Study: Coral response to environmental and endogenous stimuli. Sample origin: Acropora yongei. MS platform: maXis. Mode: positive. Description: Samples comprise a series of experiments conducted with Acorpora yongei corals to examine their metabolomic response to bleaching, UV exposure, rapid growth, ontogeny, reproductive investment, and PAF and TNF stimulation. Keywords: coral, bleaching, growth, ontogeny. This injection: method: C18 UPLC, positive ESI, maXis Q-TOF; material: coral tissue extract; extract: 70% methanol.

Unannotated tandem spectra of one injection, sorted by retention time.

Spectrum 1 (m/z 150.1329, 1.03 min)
++ 5–20 % | 136.1267 121.0799 119.9622 108.0782 94.0763 92.0584
+++ 20–50 % | 136.1055
++++ > 50 % | 135.1032 134.0961 120.0778

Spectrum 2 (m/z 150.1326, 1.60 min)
++ 5–20 % | 148.1078 136.1043 134.9411 124.0062 121.0900 107.0722 106.0629
+++ 20–50 % | 120.0773
++++ > 50 % | 135.1037 134.0930

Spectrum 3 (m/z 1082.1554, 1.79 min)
++ 5–20 % | 520.9099 146.0874 145.0874 143.8249 117.0569 51.0350
+++ 20–50 % | 162.1144 143.0735
++++ > 50 % | 161.1073 144.0805

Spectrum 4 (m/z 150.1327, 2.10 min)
++ 5–20 % | 136.1078 134.9143 130.0581 120.0798 110.9754 106.0611 92.0507
+++ 20–50 % | 118.0646
++++ > 50 % | 135.1023 134.0945

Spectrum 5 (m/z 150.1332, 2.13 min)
++ 5–20 % | 150.1293 136.1065 134.9422 132.0858 128.0233 120.0811 107.0694 106.0620
+++ 20–50 % | 134.0956
++++ > 50 % | 135.1026

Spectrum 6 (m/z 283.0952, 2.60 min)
++ 5–20 % | 269.9216 267.9568 266.8796 241.0152 230.9301 179.0127 137.0646 123.0445
+++ 20–50 % | 240.9472
++++ > 50 % | 136.0605

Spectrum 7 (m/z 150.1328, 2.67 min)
++ 5–20 % | 137.1122 136.1059 115.0458 107.0756 106.0660 103.0583 91.0528
+++ 20–50 % | 134.0968 120.0801
++++ > 50 % | 135.1037

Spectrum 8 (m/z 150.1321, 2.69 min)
++ 5–20 % | 132.0768 121.0852 119.0289 108.0782 107.0721 106.0635 91.0529
+++ 20–50 % | 120.0786
++++ > 50 % | 135.1034 134.0957

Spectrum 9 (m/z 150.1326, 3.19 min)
++ 5–20 % | 126.0564 122.0950 119.0704 107.0669 105.0705 91.0512
+++ 20–50 % | 136.1067 120.0790
++++ > 50 % | 135.1040 134.0959

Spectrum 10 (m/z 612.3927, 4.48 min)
++++ > 50 % | 457.4318 455.3188 447.8291 416.7587 389.1927 345.1257 140.1115 137.0961 132.1022 125.0171

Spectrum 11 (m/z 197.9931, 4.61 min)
+++ 20–50 % | 176.9787 158.9694 150.9525 140.9574 139.9502 138.9531 122.9479 120.9533
++++ > 50 % | 174.9736 156.9621

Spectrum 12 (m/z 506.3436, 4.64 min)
++++ > 50 % | 437.1920 410.8728 405.4128 402.7884 370.1390 359.7978 277.1033 209.0896 182.1176 107.9646

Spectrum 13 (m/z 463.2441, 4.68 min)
++ 5–20 % | 229.1585 201.1669
+++ 20–50 % | 227.1779 227.1423 213.1627 209.1313 158.0790
++++ > 50 % | 412.2821 337.2516 319.2417

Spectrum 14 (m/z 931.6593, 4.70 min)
++ 5–20 % | 467.3175 449.3093 432.3005 431.2986 413.2857 337.2463
+++ 20–50 % | 448.3036 430.2951 412.2821
++++ > 50 % | 466.3141

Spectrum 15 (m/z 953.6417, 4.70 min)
++ 5–20 % | 813.5887 743.2715 510.2895 506.3331 466.3150 431.2970 373.1927 120.0809
+++ 20–50 % | 489.3028
++++ > 50 % | 488.2960

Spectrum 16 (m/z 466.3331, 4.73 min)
++ 5–20 % | 159.1160
+++ 20–50 % | 319.2382 227.1730 213.1622 209.1331 185.1334 158.0809 107.0833
++++ > 50 % | 412.2827 337.2519

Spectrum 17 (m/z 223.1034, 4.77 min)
++ 5–20 % | 117.9804 104.0671
+++ 20–50 % | 176.9868 151.0067 149.0533 121.0274 116.9287 114.0215 101.9475
++++ > 50 % | 149.0239

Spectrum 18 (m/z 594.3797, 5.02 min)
++++ > 50 % | 576.3593 359.1110 352.9264 331.1653 325.1303 323.1024 293.1686 257.2088 107.9708 104.1073

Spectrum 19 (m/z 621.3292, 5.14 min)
++++ > 50 % | 505.8101 450.2379 448.4113 387.7420 363.1314 351.8955 307.2261 295.1109 267.1205 179.0688

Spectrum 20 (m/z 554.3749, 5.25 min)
++ 5–20 % | 551.2878 490.1155 475.3105 396.2447 189.0251 147.0821
+++ 20–50 % | 391.8556 179.0686 123.0467
++++ > 50 % | 552.3511

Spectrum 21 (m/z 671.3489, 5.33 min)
+++ 20–50 % | 287.1177 149.1288 117.0679
++++ > 50 % | 525.0753 265.1951 229.1989 215.1798 197.1274 187.1638 143.0838

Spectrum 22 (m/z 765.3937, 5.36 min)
++++ > 50 % | 735.2749 702.9831 578.0535 544.1017 455.2813 341.1448 327.1576 237.0401 195.0651 164.0625

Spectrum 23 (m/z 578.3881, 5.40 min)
++ 5–20 % | 427.2491 390.2416 388.2431 354.9478 323.1127
+++ 20–50 % | 137.0960
++++ > 50 % | 561.3585 560.3591 132.1020 104.1059

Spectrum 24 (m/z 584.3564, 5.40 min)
++ 5–20 % | 567.3199 462.3869 413.1344 390.3478 274.1425 261.0818 232.0200
+++ 20–50 % | 104.1059
++++ > 50 % | 566.3171 184.0718

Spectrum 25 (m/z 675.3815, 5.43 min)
+++ 20–50 % | 351.2523 333.2422 277.2160 257.1897 215.1764 173.1323 161.1319
++++ > 50 % | 259.2045 241.1962 175.1488

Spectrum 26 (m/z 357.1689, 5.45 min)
++ 5–20 % | 217.0410
+++ 20–50 % | 311.0652 293.0513 275.1232 228.0565 219.0179 147.0269 131.0018
++++ > 50 % | 276.1286 156.0361

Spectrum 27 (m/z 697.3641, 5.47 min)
++ 5–20 % | 634.0423 536.7169 515.0534 471.6508 464.8937 356.1636 349.0409 201.0442 104.1076
++++ > 50 % | 695.3249

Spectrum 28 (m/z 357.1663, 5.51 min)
+++ 20–50 % | 315.1655 311.0636 237.0621 228.0561 195.1036 191.0367 156.0338 131.0018
++++ > 50 % | 293.0561 276.1291

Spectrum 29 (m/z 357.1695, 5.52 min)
+++ 20–50 % | 315.1619 311.0654 228.0569 219.0512 195.1031 156.0365 147.0302 131.0014
++++ > 50 % | 293.0554 276.1296

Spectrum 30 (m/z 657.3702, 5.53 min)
+++ 20–50 % | 201.0730 185.1320 175.1472 145.0483 133.1015 127.0375 121.1005 119.0835 117.0507
++++ > 50 % | 333.2395

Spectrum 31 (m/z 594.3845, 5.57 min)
++ 5–20 % | 386.2176 347.1866 250.1287
+++ 20–50 % | 387.2227 346.1847 293.1472 176.0912 132.1011 104.1055
++++ > 50 % | 306.1538

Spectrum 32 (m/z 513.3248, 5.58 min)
++ 5–20 % | 351.8769 183.0644 133.1015 123.0800
+++ 20–50 % | 357.6533 260.2148 207.1432 163.1410 104.1058
++++ > 50 % | 184.0736

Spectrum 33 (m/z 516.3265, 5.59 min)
++ 5–20 % | 498.2924 333.2659 244.9118 200.0555 185.0736 166.0623 125.0000 123.1152
+++ 20–50 % | 104.1062
++++ > 50 % | 184.0734

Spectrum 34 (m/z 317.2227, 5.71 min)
+++ 20–50 % | 185.1360 171.1169 161.1280 147.0794 129.0674 117.0693
++++ > 50 % | 189.1233 143.0841 119.0850 105.0671

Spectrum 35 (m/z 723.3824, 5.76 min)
++++ > 50 % | 542.4147 442.9086 425.9110 421.2539 404.2288 363.1475 267.1253 243.1774 123.0427 121.0639

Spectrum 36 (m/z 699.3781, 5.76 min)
++++ > 50 % | 285.2231 281.1340 275.1200 267.2030 243.2163 201.1580 189.0176 183.1270 175.1494 174.1316

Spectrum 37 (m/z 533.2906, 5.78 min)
++++ > 50 % | 531.2338 411.3052 373.1694 371.2214 341.8329 339.2107 292.9919 209.0841 194.0936 139.0303

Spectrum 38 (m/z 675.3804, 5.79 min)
++++ > 50 % | 513.3400 490.8260 431.2375 431.0970 398.2803 347.0815 153.0577 129.1002 125.0597 116.0452

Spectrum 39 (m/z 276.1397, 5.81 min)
+++ 20–50 % | 227.0156 203.0233 191.0225 167.0869 147.0277 111.0196 105.0691 98.9731
++++ > 50 % | 156.0360 131.0018

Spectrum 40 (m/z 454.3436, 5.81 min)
++ 5–20 % | 452.2306 286.9662 213.0393 209.0121 205.1287 185.0807 106.1115
+++ 20–50 % | 124.9976
++++ > 50 % | 184.0748 104.1052

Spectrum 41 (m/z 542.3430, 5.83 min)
++ 5–20 % | 524.3179 405.9060 398.1488 347.1071 316.8372 237.1044 197.1230
+++ 20–50 % | 481.2288 105.1087
++++ > 50 % | 184.0720

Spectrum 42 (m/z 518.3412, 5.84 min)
++ 5–20 % | 433.1941 399.3132 393.1886 369.4082 258.1131 139.0771 127.0370 107.9667
+++ 20–50 % | 104.1054
++++ > 50 % | 184.0726

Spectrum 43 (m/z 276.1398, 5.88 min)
++ 5–20 % | 217.0382 147.0289 133.1006 105.0678 97.0270
+++ 20–50 % | 191.0224 156.0347 149.0112 112.9894
++++ > 50 % | 130.9999

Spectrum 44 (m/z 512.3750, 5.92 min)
++ 5–20 % | 351.2423 175.1094 171.1266 164.1567 135.1203
+++ 20–50 % | 241.1898 161.1278 105.1087
++++ > 50 % | 132.1018 104.1061

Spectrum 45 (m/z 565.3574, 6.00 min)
++ 5–20 % | 311.2342 201.1655 187.1458 185.0717 175.1505 143.0840 131.0855 117.0667 105.0679
++++ > 50 % | 184.0726

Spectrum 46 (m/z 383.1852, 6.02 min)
+++ 20–50 % | 381.1972 318.6790 293.0564 222.1219 202.9543 180.0532 158.9956 131.0012
++++ > 50 % | 302.1439 221.1191

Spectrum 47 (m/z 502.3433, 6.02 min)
+ ≤ 5 % | 400.2273 380.9267 277.1404 148.0762
++ 5–20 % | 445.2646 399.2252 146.9799
+++ 20–50 % | 444.2577 104.1058
++++ > 50 % | 443.2526

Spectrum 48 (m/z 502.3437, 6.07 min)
++ 5–20 % | 325.0262 321.1235 282.1149 231.1026 210.0489 209.0751 203.0048
+++ 20–50 % | 444.2550 104.1074
++++ > 50 % | 443.2522

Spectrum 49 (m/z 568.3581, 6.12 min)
++ 5–20 % | 566.3875 521.8874 385.1829 349.1639 295.1516 243.1114 185.0766 124.9976
+++ 20–50 % | 104.1074
++++ > 50 % | 184.0721

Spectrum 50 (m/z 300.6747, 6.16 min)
+++ 20–50 % | 268.9416 234.1301 212.1162 172.0886 159.1140 155.0583 150.0683 112.9889
++++ > 50 % | 132.0997 104.1043

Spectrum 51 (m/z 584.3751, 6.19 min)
++ 5–20 % | 501.1569 482.2587 481.2509 425.2701 369.1252 365.0301 251.1299 57.9821
+++ 20–50 % | 526.2856
++++ > 50 % | 525.2799

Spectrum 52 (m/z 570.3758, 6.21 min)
++ 5–20 % | 552.3411 387.2911 371.9028 255.1386 244.0933 223.0622 222.1423 117.0658
+++ 20–50 % | 104.1053
++++ > 50 % | 184.0731

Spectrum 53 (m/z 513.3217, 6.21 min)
++++ > 50 % | 478.3373 397.1688 351.2526 252.0960 223.0598 200.0639 184.0746 181.0210 158.9913 158.9587

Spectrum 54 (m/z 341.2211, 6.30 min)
+++ 20–50 % | 170.1105 169.1023 157.0991 131.0849 121.1024 119.0840 117.0689 93.0697
++++ > 50 % | 159.1142 105.0698

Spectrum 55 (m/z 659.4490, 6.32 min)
++ 5–20 % | 504.3522 496.1049 403.1768 350.9111 339.1917 324.2017 323.1958 265.0659
+++ 20–50 % | 342.2130
++++ > 50 % | 341.2070

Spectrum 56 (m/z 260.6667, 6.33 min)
+++ 20–50 % | 240.0315 210.9682 125.0001 118.9187 112.9913
++++ > 50 % | 192.9586 184.0748 162.9478 136.9305 104.1064

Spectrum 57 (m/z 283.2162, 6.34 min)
+++ 20–50 % | 198.9662 136.9305 130.0223 125.0013 118.9214 105.1088
++++ > 50 % | 184.0733 162.9456 112.9902 104.1050

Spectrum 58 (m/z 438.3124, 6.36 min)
++ 5–20 % | 357.1464 320.9109 307.1602 200.2077 135.1205 105.1074
+++ 20–50 % | 364.2580 284.2915 267.2847
++++ > 50 % | 266.2831

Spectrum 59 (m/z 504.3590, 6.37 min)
+ ≤ 5 % | 263.1622 184.0849 106.0440 101.0962
++ 5–20 % | 485.2730 447.2781 146.9799
+++ 20–50 % | 446.2716 104.1052
++++ > 50 % | 445.2682

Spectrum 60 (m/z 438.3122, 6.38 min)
++ 5–20 % | 365.2625 362.1881 241.9279 237.1169 181.1282
+++ 20–50 % | 416.1815 364.2576 284.2956 267.2865
++++ > 50 % | 266.2852

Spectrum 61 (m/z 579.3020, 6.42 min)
++ 5–20 % | 463.7452 386.4576 357.1489 354.2702 341.0496 239.0928 230.9898 153.1265
+++ 20–50 % | 249.0038
++++ > 50 % | 353.2661

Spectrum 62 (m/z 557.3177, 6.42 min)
++ 5–20 % | 436.8634 361.1052 327.1215 275.2513 240.2408
+++ 20–50 % | 314.2781 221.2265 109.0991
++++ > 50 % | 313.2739 239.2380

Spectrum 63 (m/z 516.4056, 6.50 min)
++ 5–20 % | 131.0837
+++ 20–50 % | 436.4924 399.0300 393.8905 379.2025 318.2089 281.0959 123.0753 109.0632
++++ > 50 % | 104.1070

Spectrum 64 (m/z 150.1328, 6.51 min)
+ ≤ 5 % | 122.0947 121.0809 118.0614 106.0649
++ 5–20 % | 136.1062 107.0706
+++ 20–50 % | 120.0796
++++ > 50 % | 135.1036 134.0957

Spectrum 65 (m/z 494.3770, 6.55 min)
+++ 20–50 % | 470.9518 290.2558 240.0975 185.0813 181.0261 140.1424 125.0002 119.0878
++++ > 50 % | 184.0745 104.1051

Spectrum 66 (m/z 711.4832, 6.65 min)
++ 5–20 % | 393.1973 371.2151 369.2354 365.1964 350.2144 349.2121
+++ 20–50 % | 390.2107 389.2041 368.2254
++++ > 50 % | 367.2222

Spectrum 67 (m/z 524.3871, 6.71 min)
++ 5–20 % | 469.3191 447.3232 389.2016 377.2669 359.4119 359.1939 255.1154 249.1895 210.0772
++++ > 50 % | 184.0721

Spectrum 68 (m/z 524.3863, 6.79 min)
++ 5–20 % | 506.3616 186.0756 185.0777 179.0635 164.0778 124.9979 105.1118
+++ 20–50 % | 341.3094 104.1050
++++ > 50 % | 184.0732

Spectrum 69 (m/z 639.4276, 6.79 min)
++++ > 50 % | 418.9399 389.2064 370.2081 335.1279 329.2054 283.1423 267.1497 263.1573 228.0782 179.1008

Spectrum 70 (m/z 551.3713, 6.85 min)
++++ > 50 % | 549.3417 533.3944 491.2314 461.2689 440.2855 438.9627 405.2369 315.0791 207.1059 184.0760

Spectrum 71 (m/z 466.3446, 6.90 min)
++ 5–20 % | 464.3041 463.3022 448.3149 392.2946 313.3297 155.0118 123.1176
+++ 20–50 % | 312.3234 295.3181
++++ > 50 % | 294.3154

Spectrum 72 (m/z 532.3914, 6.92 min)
+ ≤ 5 % | 146.9812
++ 5–20 % | 475.3086
+++ 20–50 % | 474.3015 104.1056
++++ > 50 % | 473.2991

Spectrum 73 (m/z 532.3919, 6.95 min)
++ 5–20 % | 475.2970 146.9797
+++ 20–50 % | 474.2988 104.1065
++++ > 50 % | 473.2982

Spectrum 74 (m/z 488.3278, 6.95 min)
++ 5–20 % | 391.2283 358.0773 195.0021 177.0234
+++ 20–50 % | 446.2747 427.2664 176.9919 145.9951 120.9627
++++ > 50 % | 445.2680

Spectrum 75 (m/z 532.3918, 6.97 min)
++ 5–20 % | 530.3632 529.3783 529.3371 475.2969 147.9907 146.9812 121.0982
+++ 20–50 % | 474.2986 104.1050
++++ > 50 % | 473.2959

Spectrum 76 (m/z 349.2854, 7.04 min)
+ ≤ 5 % | 234.1499 165.0611 137.1124
++ 5–20 % | 261.1847 180.1453 136.0912 123.0792 109.0618 105.0692
++++ > 50 % | 179.1431

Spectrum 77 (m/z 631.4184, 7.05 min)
++ 5–20 % | 585.1318 371.2651 369.1726 362.8615 328.1925 293.2569 222.1181 207.0940 144.0613
++++ > 50 % | 327.1916

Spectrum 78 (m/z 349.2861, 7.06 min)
++ 5–20 % | 300.9025 275.1974 193.1604 121.0977 119.0830 109.0639
+++ 20–50 % | 293.2133 180.1440
++++ > 50 % | 179.1422 123.0793

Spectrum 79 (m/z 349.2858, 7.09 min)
+++ 20–50 % | 331.2515 294.2104 263.1017 233.1884 133.1018 109.0631 93.0685
++++ > 50 % | 293.2110 179.1420 123.0795

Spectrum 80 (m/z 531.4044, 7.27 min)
++++ > 50 % | 483.1652 456.3002 428.8425 359.2426 305.2125 299.9230 282.9174 225.1328 164.9223 105.1071

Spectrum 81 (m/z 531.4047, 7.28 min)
++++ > 50 % | 467.2355 421.2277 417.8647 414.8029 410.4086 269.7155 267.1234 225.1061 135.0045 129.0479

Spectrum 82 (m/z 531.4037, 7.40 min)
++++ > 50 % | 511.3212 473.2945 381.2444 320.0974 271.0804 260.9278 259.9161 226.9524 187.0303 135.0024

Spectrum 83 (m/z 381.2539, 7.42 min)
+++ 20–50 % | 149.1289
++++ > 50 % | 333.1496 267.2183 211.0599 203.1326 149.0220 136.0915 131.0847 91.0550 50.0616

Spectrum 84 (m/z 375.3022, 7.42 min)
++ 5–20 % | 193.0828 163.1461 159.1182 133.0946 105.0685
+++ 20–50 % | 319.2279 180.1432 135.0764 123.0789
++++ > 50 % | 179.1434

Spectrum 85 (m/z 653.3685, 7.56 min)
+++ 20–50 % | 557.3070 531.3177 237.1107 106.0542
++++ > 50 % | 636.3431 635.3344 593.3176 576.3101 575.3170 313.1935

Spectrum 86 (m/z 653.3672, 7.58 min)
+++ 20–50 % | 636.3325 635.3351 593.3234 557.3082 539.3268 475.5763 305.1927 259.1407 109.0989
++++ > 50 % | 575.3127

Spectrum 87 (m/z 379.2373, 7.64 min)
++ 5–20 % | 377.3142 359.2026 338.9180 291.1896 247.1755
+++ 20–50 % | 268.8087 265.9547 180.1472 133.1040
++++ > 50 % | 179.1449

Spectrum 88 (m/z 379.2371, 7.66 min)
++ 5–20 % | 321.1376 313.9069 305.1745 256.0800 246.1556 193.9851 123.1173
+++ 20–50 % | 123.0805 58.9087
++++ > 50 % | 179.1422

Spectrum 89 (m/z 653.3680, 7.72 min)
++ 5–20 % | 440.2182 337.1753 323.1453 112.1232 91.0549
+++ 20–50 % | 635.3239 575.3058 406.9008 294.9398
++++ > 50 % | 337.2697

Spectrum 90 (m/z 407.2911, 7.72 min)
++ 5–20 % | 388.2898 349.2563 136.0818 111.0801 108.0512
+++ 20–50 % | 296.1518 248.9263 149.0228
++++ > 50 % | 295.1523 281.1685

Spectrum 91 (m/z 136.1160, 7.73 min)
++ 5–20 % | 122.0919 119.0744 116.9255 111.8976 106.0636 93.0559 92.0458
+++ 20–50 % | 120.0804
++++ > 50 % | 134.0957 121.0878

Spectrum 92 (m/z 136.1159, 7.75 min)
++ 5–20 % | 122.0909 119.0593 94.0628 93.0694 92.0469
+++ 20–50 % | 134.0954 118.0651 106.0669
++++ > 50 % | 121.0868 120.0801

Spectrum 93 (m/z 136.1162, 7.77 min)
++ 5–20 % | 118.0666 107.0607 93.0541 71.9234
+++ 20–50 % | 136.1125 134.0980 122.0911 106.0645
++++ > 50 % | 121.0874 120.0792

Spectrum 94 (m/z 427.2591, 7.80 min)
++ 5–20 % | 251.1012 127.1109 51.0578
+++ 20–50 % | 368.1931 316.1247 301.1428 189.0121 168.1069
++++ > 50 % | 315.1235 167.1055

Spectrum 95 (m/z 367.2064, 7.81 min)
++++ > 50 % | 259.1040 193.1074 193.0589 191.0360 153.1288 152.0815 119.0820 119.0147 112.9888 93.0656

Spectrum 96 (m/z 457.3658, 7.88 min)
++++ > 50 % | 360.8260 349.2094 315.1537 283.2398 282.9150 235.0560 226.1830 196.0534 193.1190 179.0664

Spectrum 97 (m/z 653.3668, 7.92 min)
++ 5–20 % | 635.3304 617.3253 593.3387 561.2716 557.2929 237.1471
+++ 20–50 % | 576.3073 575.3042 409.2927
++++ > 50 % | 349.2122

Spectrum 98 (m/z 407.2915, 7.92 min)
++ 5–20 % | 345.2183 281.2297 249.0943 209.0606 190.0909 127.1104 122.0948
+++ 20–50 % | 282.1758 169.0461
++++ > 50 % | 281.1698

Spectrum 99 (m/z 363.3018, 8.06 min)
++ 5–20 % | 331.2668 180.1469 163.1462 149.1362 123.0807 121.0999 119.0857 109.1009 109.0628
++++ > 50 % | 179.1428

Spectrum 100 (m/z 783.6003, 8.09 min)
++ 5–20 % | 642.2332 624.7072 406.3112 403.3480 244.9428 243.9316
+++ 20–50 % | 407.2642 405.2928 404.2798
++++ > 50 % | 403.2804
